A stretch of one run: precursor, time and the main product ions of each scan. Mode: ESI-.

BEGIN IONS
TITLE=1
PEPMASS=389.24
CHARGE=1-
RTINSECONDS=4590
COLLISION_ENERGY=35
371.33 100
275.21 45
303.27 35
289.17 34
342.98 31
353.24 29
329.29 22
247.11 22
261.31 20
233.05 17
219.20 14
301.23 11
372.40 10
201.06 8
END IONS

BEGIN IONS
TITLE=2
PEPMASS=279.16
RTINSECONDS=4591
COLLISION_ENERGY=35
177.97 100
221.90 93
207.15 78
235.17 70
261.06 47
243.98 24
221.20 15
242.98 15
262.04 14
160.90 13
251.30 12
137.07 11
153.16 10
127.02 10
END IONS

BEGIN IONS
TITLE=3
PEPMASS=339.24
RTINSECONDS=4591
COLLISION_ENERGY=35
321.22 100
183.03 43
323.38 15
184.14 8
293.15 8
291.37 6
295.25 4
197.01 3
170.06 3
239.09 3
303.00 2
277.38 2
309.14 2
311.65 2
END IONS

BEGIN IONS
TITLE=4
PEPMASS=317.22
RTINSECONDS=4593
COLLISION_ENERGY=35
299.29 100
301.20 3
END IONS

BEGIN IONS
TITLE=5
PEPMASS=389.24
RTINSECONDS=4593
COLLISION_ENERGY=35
371.22 100
247.14 49
289.38 33
275.18 29
261.28 25
343.10 17
301.49 11
205.16 10
171.14 9
335.49 9
317.27 9
142.80 9
219.22 9
329.10 8
END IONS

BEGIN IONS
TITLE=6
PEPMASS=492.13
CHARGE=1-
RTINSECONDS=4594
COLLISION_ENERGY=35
456.27 100
454.16 52
455.18 17
445.41 6
462.67 4
457.30 4
475.29 3
482.50 3
446.11 3
275.12 2
316.24 2
396.85 2
END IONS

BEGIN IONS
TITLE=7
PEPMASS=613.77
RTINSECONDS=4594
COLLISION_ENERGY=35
567.15 100
541.21 62
568.31 59
569.20 51
545.39 50
454.88 35
571.81 26
301.26 24
594.62 24
596.35 23
478.23 22
413.17 20
584.57 19
381.26 19
END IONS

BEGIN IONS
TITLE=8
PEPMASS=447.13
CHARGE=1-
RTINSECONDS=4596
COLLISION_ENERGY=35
417.24 100
148.97 42
347.18 39
158.90 18
429.34 16
431.31 16
432.22 15
418.25 13
179.06 13
403.33 13
240.96 11
225.01 11
387.34 10
367.16 9
END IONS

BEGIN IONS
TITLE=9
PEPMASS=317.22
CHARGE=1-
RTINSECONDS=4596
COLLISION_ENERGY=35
299.23 100
301.28 2
273.27 2
END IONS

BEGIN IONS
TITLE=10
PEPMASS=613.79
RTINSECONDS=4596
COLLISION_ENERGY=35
595.96 100
579.85 59
577.34 45
568.25 25
534.94 20
527.32 19
528.40 18
432.94 18
434.29 18
332.61 17
517.20 16
570.42 15
553.30 11
578.02 10
END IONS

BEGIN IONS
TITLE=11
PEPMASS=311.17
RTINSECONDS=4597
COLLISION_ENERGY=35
183.06 100
293.27 74
267.23 24
311.28 15
183.93 14
197.20 11
239.04 8
249.07 8
247.21 8
212.14 6
198.04 4
283.21 4
248.00 4
254.86 4
END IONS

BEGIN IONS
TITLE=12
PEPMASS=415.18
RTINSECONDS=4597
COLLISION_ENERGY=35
335.27 100
397.11 11
369.16 4
351.35 3
371.16 3
END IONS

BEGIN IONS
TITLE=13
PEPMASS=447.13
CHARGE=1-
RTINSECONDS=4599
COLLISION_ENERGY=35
417.18 100
347.03 84
428.33 68
148.98 54
403.02 34
429.23 29
401.06 28
225.16 28
363.39 25
268.35 23
411.27 22
285.33 22
430.23 22
178.86 22
END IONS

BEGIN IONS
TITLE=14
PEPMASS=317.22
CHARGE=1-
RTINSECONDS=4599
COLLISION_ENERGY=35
299.25 100
301.36 5
273.25 2
END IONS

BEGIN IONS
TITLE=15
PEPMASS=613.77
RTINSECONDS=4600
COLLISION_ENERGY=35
577.61 100
567.25 95
433.38 84
501.20 60
499.04 56
592.75 56
518.23 54
534.63 49
596.19 30
555.42 28
551.93 27
578.62 25
595.17 24
542.78 24
END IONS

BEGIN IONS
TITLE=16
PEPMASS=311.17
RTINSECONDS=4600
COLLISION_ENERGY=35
182.97 100
293.18 62
249.14 24
311.39 17
267.33 13
197.14 12
184.06 9
170.02 8
295.26 6
293.93 4
181.30 4
213.01 4
239.04 4
247.26 3
END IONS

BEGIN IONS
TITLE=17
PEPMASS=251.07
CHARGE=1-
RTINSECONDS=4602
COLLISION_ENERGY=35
251.12 100
207.20 24
233.11 23
223.20 21
214.96 12
112.95 11
148.82 9
208.43 9
222.16 8
209.37 7
173.09 5
160.84 5
195.13 5
155.13 4
END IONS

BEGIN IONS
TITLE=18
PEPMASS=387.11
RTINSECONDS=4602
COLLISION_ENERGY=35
341.15 100
369.17 20
371.33 5
351.20 2
END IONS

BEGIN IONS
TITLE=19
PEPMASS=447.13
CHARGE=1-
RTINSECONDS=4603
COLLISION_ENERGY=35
417.29 100
148.98 71
401.02 67
431.27 61
389.42 51
411.45 48
432.17 48
225.06 44
347.28 38
428.70 34
403.08 33
158.76 31
410.65 24
408.09 24
END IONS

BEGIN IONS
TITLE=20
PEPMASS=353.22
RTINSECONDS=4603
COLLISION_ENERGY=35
335.30 100
337.37 23
259.20 16
309.31 15
307.40 6
336.27 4
317.23 4
229.13 4
297.12 3
212.12 3
291.17 3
283.28 3
241.33 3
299.23 3
END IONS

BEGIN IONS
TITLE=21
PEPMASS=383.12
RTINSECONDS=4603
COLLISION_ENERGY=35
341.27 100
323.14 43
365.03 16
339.27 16
347.11 8
343.14 5
366.56 4
325.38 4
185.09 4
337.21 3
349.12 3
220.79 3
315.20 3
311.18 3
END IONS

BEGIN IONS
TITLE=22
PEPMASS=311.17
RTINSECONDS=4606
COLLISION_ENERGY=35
183.01 100
293.21 61
184.03 17
311.29 16
247.31 11
249.17 9
196.96 9
283.19 8
265.25 7
267.18 7
269.12 6
225.13 6
240.06 6
197.97 6
END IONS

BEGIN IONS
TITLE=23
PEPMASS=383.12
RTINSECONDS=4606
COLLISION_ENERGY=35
341.29 100
323.21 36
365.20 27
339.09 11
336.71 7
337.37 5
220.80 3
340.20 3
352.15 2
315.11 2
267.09 2
END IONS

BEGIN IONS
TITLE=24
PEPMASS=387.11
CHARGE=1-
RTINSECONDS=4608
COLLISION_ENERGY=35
341.27 100
369.27 21
351.37 4
343.08 3
359.16 2
END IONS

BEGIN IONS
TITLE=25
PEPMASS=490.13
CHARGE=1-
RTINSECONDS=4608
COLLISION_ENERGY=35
454.24 100
472.18 5
443.53 5
452.28 4
460.31 3
471.34 2
371.41 2
467.06 2
END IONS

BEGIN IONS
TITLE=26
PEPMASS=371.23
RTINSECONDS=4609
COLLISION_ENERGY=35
353.22 100
355.45 4
327.24 4
335.27 3
297.25 3
343.45 2
324.98 2
END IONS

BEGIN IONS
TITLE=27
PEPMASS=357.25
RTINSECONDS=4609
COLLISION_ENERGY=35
277.34 100
339.31 91
341.28 14
278.35 7
285.31 5
263.45 5
323.19 5
313.29 3
299.14 3
295.11 2
227.06 2
241.04 2
END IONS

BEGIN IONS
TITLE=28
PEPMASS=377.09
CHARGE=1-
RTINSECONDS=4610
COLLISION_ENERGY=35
341.20 100
358.53 21
215.08 9
360.23 8
197.18 8
356.83 7
359.22 7
333.00 6
313.34 6
245.36 6
332.28 5
329.29 5
361.24 3
301.83 3
END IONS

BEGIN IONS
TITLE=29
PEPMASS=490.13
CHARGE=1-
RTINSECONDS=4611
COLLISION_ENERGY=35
454.27 100
471.70 6
428.62 4
452.21 3
455.31 3
472.93 3
END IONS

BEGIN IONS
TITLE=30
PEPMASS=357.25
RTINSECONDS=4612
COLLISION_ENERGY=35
277.21 100
339.28 63
341.41 7
278.27 6
315.30 4
299.30 4
323.35 4
321.28 3
313.28 3
340.75 3
243.33 3
END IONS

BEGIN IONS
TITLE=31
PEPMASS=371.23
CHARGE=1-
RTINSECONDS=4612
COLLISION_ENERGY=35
353.24 100
325.17 8
335.17 7
327.17 5
299.36 5
283.27 4
309.18 3
342.91 3
355.35 2
277.29 2
END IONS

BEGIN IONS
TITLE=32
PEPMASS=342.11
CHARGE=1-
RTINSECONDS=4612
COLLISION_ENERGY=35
323.28 100
324.31 39
193.07 26
178.93 26
180.05 23
325.31 21
279.32 19
297.16 18
305.29 13
295.22 9
186.24 6
143.08 6
144.00 6
160.64 5
END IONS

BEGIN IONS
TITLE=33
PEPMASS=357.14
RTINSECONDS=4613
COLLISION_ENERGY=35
277.27 100
339.31 60
341.17 7
323.20 4
271.00 2
END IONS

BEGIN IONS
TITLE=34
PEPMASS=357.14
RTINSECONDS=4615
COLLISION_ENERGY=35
277.20 100
339.35 49
341.23 7
323.41 3
297.30 2
338.30 2
END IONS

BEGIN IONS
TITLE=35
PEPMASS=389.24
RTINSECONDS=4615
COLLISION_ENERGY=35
371.32 100
261.24 57
275.23 57
370.69 50
289.24 43
373.63 40
233.08 34
343.28 34
219.30 31
247.24 24
303.39 22
353.31 21
171.19 21
345.19 14
END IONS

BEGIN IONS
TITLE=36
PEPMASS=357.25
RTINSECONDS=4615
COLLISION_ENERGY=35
277.20 100
339.28 46
341.35 9
278.30 6
323.36 6
311.12 4
229.18 3
313.33 2
END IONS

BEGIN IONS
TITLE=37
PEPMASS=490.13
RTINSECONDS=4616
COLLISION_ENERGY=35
454.21 100
445.49 8
444.19 7
443.19 6
472.82 4
415.06 4
466.60 3
446.44 3
416.83 3
471.30 3
393.33 3
311.23 2
END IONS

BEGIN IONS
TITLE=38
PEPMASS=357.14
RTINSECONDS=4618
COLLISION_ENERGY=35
277.28 100
339.29 38
341.20 6
323.36 4
311.08 2
END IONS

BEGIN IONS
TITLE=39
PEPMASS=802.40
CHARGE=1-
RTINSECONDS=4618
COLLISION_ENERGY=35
622.36 100
281.36 80
478.38 58
604.47 42
784.26 27
520.52 25
562.41 22
501.14 12
581.34 11
280.31 9
757.05 8
670.29 7
436.56 7
322.15 6
END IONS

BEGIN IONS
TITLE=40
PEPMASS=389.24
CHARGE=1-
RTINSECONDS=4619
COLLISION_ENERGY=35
371.22 100
289.25 53
353.18 32
261.26 31
275.23 29
343.13 26
303.19 22
345.26 15
233.13 13
339.39 12
143.18 11
172.96 10
171.04 10
215.25 10
END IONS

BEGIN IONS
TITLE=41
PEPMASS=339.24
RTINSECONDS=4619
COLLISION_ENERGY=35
321.30 100
183.00 27
323.32 21
295.22 7
279.29 5
275.25 4
197.13 4
175.10 4
245.44 4
293.26 4
297.07 3
280.85 3
291.23 3
322.21 3
END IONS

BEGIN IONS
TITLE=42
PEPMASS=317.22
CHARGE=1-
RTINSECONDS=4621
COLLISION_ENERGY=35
299.23 100
301.30 2
END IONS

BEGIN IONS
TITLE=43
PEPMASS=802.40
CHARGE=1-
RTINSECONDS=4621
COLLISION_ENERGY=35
478.43 100
622.32 72
281.29 56
520.36 43
604.57 36
322.31 32
470.16 19
435.51 15
443.33 15
783.47 12
744.56 11
785.03 10
764.68 10
766.28 10
END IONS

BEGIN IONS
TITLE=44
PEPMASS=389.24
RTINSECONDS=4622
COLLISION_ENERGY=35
371.32 100
261.17 41
289.19 32
343.08 28
275.25 26
233.11 21
227.13 16
345.46 13
372.41 12
303.22 11
187.28 10
171.23 10
205.07 10
359.24 9
END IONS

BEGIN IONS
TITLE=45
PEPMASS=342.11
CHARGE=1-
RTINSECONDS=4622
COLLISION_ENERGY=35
323.25 100
325.37 33
324.38 26
279.18 21
178.87 15
180.12 15
326.37 12
297.32 9
185.05 9
280.30 7
295.30 7
296.15 7
119.02 6
183.07 5
END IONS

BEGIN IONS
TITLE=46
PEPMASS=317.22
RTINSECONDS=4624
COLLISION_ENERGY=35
299.22 100
END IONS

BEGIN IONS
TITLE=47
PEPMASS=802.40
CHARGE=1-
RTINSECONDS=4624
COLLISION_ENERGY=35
478.24 100
281.43 89
622.50 58
604.39 43
520.43 40
562.55 27
784.57 16
718.19 14
691.04 10
569.15 9
574.39 8
435.23 8
521.84 7
756.26 7
END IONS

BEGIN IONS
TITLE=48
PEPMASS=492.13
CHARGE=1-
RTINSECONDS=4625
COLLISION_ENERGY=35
456.27 100
454.22 54
455.12 23
474.25 9
473.39 6
446.48 6
236.24 4
445.50 4
402.03 3
411.49 3
383.39 2
420.57 2
417.44 2
END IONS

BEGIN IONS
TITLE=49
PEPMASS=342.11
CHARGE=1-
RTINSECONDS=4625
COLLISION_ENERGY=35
323.28 100
324.36 35
325.28 24
279.30 24
295.22 15
179.97 15
178.88 14
297.19 9
326.42 9
305.27 9
119.82 5
143.07 5
199.11 4
285.19 4
END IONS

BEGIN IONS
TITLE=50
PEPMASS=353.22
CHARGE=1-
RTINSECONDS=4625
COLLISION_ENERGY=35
335.22 100
337.22 13
259.24 10
309.29 8
317.16 6
307.25 5
325.54 5
243.25 5
257.26 4
269.57 3
295.00 2
319.37 2
277.20 2
279.08 2
END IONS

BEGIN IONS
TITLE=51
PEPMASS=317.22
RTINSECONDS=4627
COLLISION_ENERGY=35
299.23 100
301.25 3
272.99 2
END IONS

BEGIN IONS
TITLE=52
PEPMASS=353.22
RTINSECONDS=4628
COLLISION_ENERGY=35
335.31 100
337.28 26
259.18 20
317.22 11
336.29 5
307.02 5
309.96 3
269.06 3
283.20 3
311.18 2
264.91 2
319.46 2
168.96 2
282.57 2
END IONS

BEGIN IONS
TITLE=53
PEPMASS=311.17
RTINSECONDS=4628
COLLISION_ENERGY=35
182.96 100
293.27 70
183.97 21
311.17 20
249.18 17
267.03 14
247.11 9
239.10 8
225.04 8
197.08 6
241.22 4
169.90 4
248.25 4
295.37 4
END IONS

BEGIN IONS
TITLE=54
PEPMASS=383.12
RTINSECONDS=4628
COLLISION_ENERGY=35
341.20 100
323.14 38
365.19 24
338.93 11
312.53 7
325.21 7
364.11 6
160.94 5
336.97 5
347.39 5
306.35 5
227.04 4
261.17 4
244.96 4
END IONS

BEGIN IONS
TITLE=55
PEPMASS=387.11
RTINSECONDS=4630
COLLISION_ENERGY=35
341.14 100
369.00 16
369.65 6
343.40 3
318.98 3
325.25 3
151.07 2
371.16 2
353.38 2
167.32 2
END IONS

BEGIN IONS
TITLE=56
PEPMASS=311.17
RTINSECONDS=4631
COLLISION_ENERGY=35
182.98 100
293.31 65
183.96 18
267.31 15
311.32 12
249.23 12
239.05 8
265.29 6
196.91 6
217.21 5
225.09 5
292.54 3
295.25 3
211.99 3
END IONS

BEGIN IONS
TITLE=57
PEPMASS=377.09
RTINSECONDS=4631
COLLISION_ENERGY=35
341.16 100
340.48 22
359.29 19
333.13 15
358.42 14
334.31 12
215.08 11
331.20 11
160.93 8
304.48 8
344.60 8
367.33 8
267.23 7
360.00 7
END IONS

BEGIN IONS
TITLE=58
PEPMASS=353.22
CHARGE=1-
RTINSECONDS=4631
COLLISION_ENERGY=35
335.20 100
337.31 35
259.30 20
336.32 9
183.07 7
309.88 4
317.18 4
308.94 4
291.27 4
325.28 4
318.66 3
307.00 3
295.26 3
143.03 3
END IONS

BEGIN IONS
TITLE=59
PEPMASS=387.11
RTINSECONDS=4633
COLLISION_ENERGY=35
341.25 100
369.33 14
368.61 6
371.42 3
343.45 3
342.41 2
297.40 2
END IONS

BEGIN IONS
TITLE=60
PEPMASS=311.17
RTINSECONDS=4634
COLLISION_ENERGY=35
183.00 100
293.20 47
267.31 14
183.98 13
249.19 13
197.13 9
198.16 7
311.17 7
210.91 6
247.12 6
251.34 6
225.38 5
169.89 4
217.39 4
END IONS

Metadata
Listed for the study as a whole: food metagenome, blank sample
Acquired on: LTQ-FT (Thermo Fisher Scientific)
Sample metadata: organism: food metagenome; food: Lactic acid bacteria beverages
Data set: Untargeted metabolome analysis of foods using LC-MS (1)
